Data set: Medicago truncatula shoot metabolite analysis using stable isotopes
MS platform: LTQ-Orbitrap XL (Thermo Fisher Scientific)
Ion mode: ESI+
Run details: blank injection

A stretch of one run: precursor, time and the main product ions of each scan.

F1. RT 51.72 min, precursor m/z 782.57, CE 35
{{765.01, 100},{671.55, 85},{765.89, 75},{503.45, 65},{521.46, 47},{748.59, 44},{561.31, 43},{709.58, 42},{723.28, 41},{739.73, 39},{421.46, 39},{502.23, 38},{607.26, 37},{527.55, 35},{463.51, 32},{557.59, 31},{586.89, 31},{653.59, 31}}

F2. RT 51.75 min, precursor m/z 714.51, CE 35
{{697.40, 100},{599.59, 54},{696.72, 52},{695.56, 19},{651.43, 14},{655.56, 11},{653.45, 7},{581.64, 7},{669.34, 7},{447.11, 6},{656.78, 6},{582.32, 5},{471.30, 5},{616.51, 5},{459.31, 5},{458.37, 5},{461.23, 5},{687.68, 4}}

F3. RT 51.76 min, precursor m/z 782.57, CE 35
{{765.51, 100},{671.49, 53},{737.53, 42},{586.65, 41},{723.74, 41},{611.58, 36},{359.20, 29},{503.27, 28},{627.67, 27},{526.43, 27},{451.55, 26},{709.45, 24},{697.57, 21},{685.76, 21},{345.28, 21},{443.50, 19},{513.66, 19},{520.57, 18}}

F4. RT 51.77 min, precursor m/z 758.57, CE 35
{{645.59, 100},{647.60, 57},{646.59, 50},{739.64, 43},{722.43, 40},{741.56, 38},{740.62, 31},{723.26, 31},{669.60, 27},{699.38, 24},{502.57, 24},{667.77, 24},{644.77, 22},{601.55, 18},{489.47, 17},{281.21, 16},{501.49, 16},{711.82, 16}}

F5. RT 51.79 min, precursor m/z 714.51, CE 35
{{697.62, 100},{696.78, 69},{599.43, 56},{695.46, 32},{655.60, 11},{616.76, 9},{459.29, 9},{654.96, 9},{651.67, 8},{667.93, 7},{601.41, 7},{353.83, 6},{678.96, 6},{640.55, 5},{615.65, 5},{283.48, 5},{638.04, 5},{251.11, 4}}

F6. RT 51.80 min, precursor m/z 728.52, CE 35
{{709.54, 100},{710.74, 95},{599.53, 73},{711.45, 29},{630.60, 17},{629.52, 17},{569.64, 13},{665.45, 13},{668.72, 12},{471.44, 11},{669.57, 11},{567.51, 10},{497.91, 9},{515.76, 9},{616.58, 9},{445.44, 9},{693.22, 8},{584.61, 8}}

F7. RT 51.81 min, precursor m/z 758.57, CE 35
{{645.60, 100},{647.66, 67},{740.59, 61},{741.61, 45},{669.58, 45},{646.78, 38},{699.80, 38},{739.82, 33},{723.46, 31},{644.57, 25},{502.73, 22},{671.65, 21},{721.36, 21},{739.20, 20},{496.57, 20},{599.49, 19},{711.61, 18},{722.40, 18}}

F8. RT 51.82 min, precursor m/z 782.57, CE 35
{{723.48, 100},{722.30, 62},{502.53, 50},{764.52, 34},{599.46, 29},{763.71, 20},{666.17, 17},{684.82, 17},{504.15, 15},{520.45, 15},{765.55, 14},{626.81, 14},{782.78, 13},{466.13, 13},{482.68, 12},{669.87, 11},{747.31, 11},{585.74, 10}}

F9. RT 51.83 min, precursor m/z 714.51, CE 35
{{697.35, 100},{599.55, 41},{696.61, 32},{695.46, 19},{573.61, 8},{669.57, 6},{616.25, 5},{655.72, 5},{657.62, 5},{651.64, 5},{582.81, 5},{678.42, 4},{542.47, 4},{656.57, 4},{303.35, 4},{668.74, 4},{601.62, 3},{650.85, 3}}

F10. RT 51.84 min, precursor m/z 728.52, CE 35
{{710.73, 100},{599.60, 82},{709.57, 72},{711.51, 52},{630.54, 32},{540.36, 14},{471.50, 14},{670.85, 14},{639.60, 13},{629.50, 13},{683.79, 13},{616.57, 12},{613.54, 12},{615.55, 11},{597.56, 10},{667.87, 10},{598.50, 10},{682.52, 9}}

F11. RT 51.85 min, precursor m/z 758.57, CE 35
{{647.59, 100},{645.63, 100},{740.61, 76},{741.51, 68},{739.50, 68},{646.59, 60},{601.19, 39},{599.59, 33},{699.84, 33},{644.65, 28},{722.89, 25},{721.70, 25},{697.41, 22},{659.64, 21},{693.56, 19},{698.28, 18},{627.51, 17},{738.06, 17}}

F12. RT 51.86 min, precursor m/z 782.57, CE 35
{{723.44, 100},{722.36, 48},{502.51, 27},{764.67, 25},{666.27, 21},{765.64, 19},{471.57, 14},{669.21, 13},{585.69, 12},{653.60, 12},{696.34, 12},{682.77, 11},{554.74, 10},{351.48, 10},{520.37, 9},{677.41, 9},{654.40, 8},{519.48, 8}}
